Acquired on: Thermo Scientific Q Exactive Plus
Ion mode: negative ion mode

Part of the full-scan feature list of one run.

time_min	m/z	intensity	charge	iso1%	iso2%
1.60	659.204	3.6e5	1	26	9
1.60	215.140	2.6e5	1	10	-
1.60	198.075	1.6e5	-	-	-
1.60	207.087	1.4e5	-	-	-
1.60	360.099	1.3e5	-	-	-
1.60	228.099	8.0e4	-	-	-
1.60	361.107	3.8e5	1	15	34
1.60	406.104	2.0e5	1	16	-
1.60	369.115	1.7e5	1	13	-
1.60	368.083	1.5e5	1	14	-
1.60	260.078	1.0e5	-	-	-
1.60	370.100	7.9e4	-	-	-
1.61	259.130	6.3e5	1	11	-
1.61	238.076	5.4e5	1	9	5
1.61	276.018	4.6e5	1	9	-
1.61	244.032	4.0e5	1	7	-
1.61	202.036	3.2e5	1	9	-
1.61	284.025	2.6e5	1	8	-
1.61	491.193	2.3e5	1	25	-
1.61	576.282	1.2e5	1	28	-
1.61	363.080	9.9e4	-	-	-
1.61	297.084	9.9e4	-	-	-
1.61	143.035	9.4e4	-	-	-
1.61	317.021	8.5e4	-	-	-
1.61	182.034	8.2e4	-	-	-
1.63	147.066	6.2e5	1	7	-
1.63	281.099	4.9e5	1	10	-
1.63	216.088	3.4e5	1	9	-
1.63	209.049	3.3e5	1	9	-
1.63	186.077	1.3e5	-	-	-
1.63	153.033	1.2e5	-	-	-
1.63	343.090	7.7e4	-	-	-
1.64	214.072	2.0e5	1	12	-
1.64	159.030	1.4e5	-	-	-
1.64	329.085	1.3e5	-	-	-
1.64	275.010	1.1e5	-	-	-
1.64	230.013	9.3e4	-	-	-
1.66	103.040	7.7e5	1	4	-
1.66	165.042	3.8e5	1	6	-
1.67	235.072	1.3e5	1	14	-
1.69	302.136	9.7e4	1	14	-
1.69	325.108	1.7e5	1	14	-
1.70	194.049	7.2e5	1	7	4
1.71	243.048	7.6e4	-	-	-
1.72	144.067	2.7e5	-	-	-
1.72	273.146	1.3e5	-	-	-
1.74	138.056	1.3e5	-	-	-
1.74	222.023	1.9e5	-	-	-
1.75	213.125	1.2e5	-	-	-
1.75	201.125	1.1e5	1	11	-
1.76	174.077	2.6e5	1	7	-
1.76	138.020	2.3e5	1	6	-
1.78	170.046	2.3e5	1	8	-
1.78	188.093	2.1e5	1	11	-
1.78	145.051	3.4e5	1	6	-
1.78	163.061	3.3e5	-	-	-
1.82	184.062	2.5e5	1	9	-
1.82	219.078	8.9e4	-	-	-
1.82	163.061	6.1e5	-	-	-
1.85	163.061	7.1e5	1	6	-
1.86	167.035	1.2e5	1	8	-
1.87	177.041	7.8e4	-	-	-
1.90	262.039	8.6e4	-	-	-
1.90	172.025	8.5e4	-	-	-
1.90	289.104	7.7e4	-	-	-
1.91	88.004	1.2e5	-	-	-
1.91	346.126	1.1e5	1	19	-
1.91	330.069	3.7e5	1	10	-
1.91	427.147	1.8e5	1	18	-
1.91	313.079	1.2e5	1	13	-
1.93	227.054	1.3e5	1	11	-
1.93	258.991	1.2e5	1	10	7
1.93	257.983	1.2e5	-	-	-
1.93	160.007	1.1e5	-	-	-
1.95	88.988	6.9e5	-	-	-
1.95	273.109	4.6e5	1	13	2
1.96	255.135	1.1e5	1	14	-
1.99	211.073	6.9e5	1	10	-
2.00	89.025	8.6e5	-	-	-
2.07	288.120	1.8e5	1	12	-
2.09	243.051	3.0e5	1	11	-
2.10	321.119	1.7e5	1	14	-
2.10	147.066	6.5e5	1	6	-
2.15	206.046	1.1e5	-	-	-
2.17	332.146	1.1e5	1	16	-
2.17	373.209	1.0e5	1	17	-
2.18	165.042	7.6e5	-	-	-
2.19	302.136	1.6e5	1	13	-
2.20	179.038	7.1e5	1	7	4
2.21	195.052	3.3e5	1	8	-
2.22	117.056	8.8e5	1	4	-
2.23	188.093	7.3e5	1	9	-
2.23	205.035	5.5e5	1	8	1
2.23	112.986	4.5e5	-	-	-
2.23	87.045	1.6e5	1	5	-
2.27	298.068	8.5e4	-	-	-
2.28	241.899	1.3e5	-	-	-
2.30	214.880	1.3e5	-	-	-
2.31	215.140	4.9e5	1	11	-
2.34	164.072	8.5e5	-	-	-
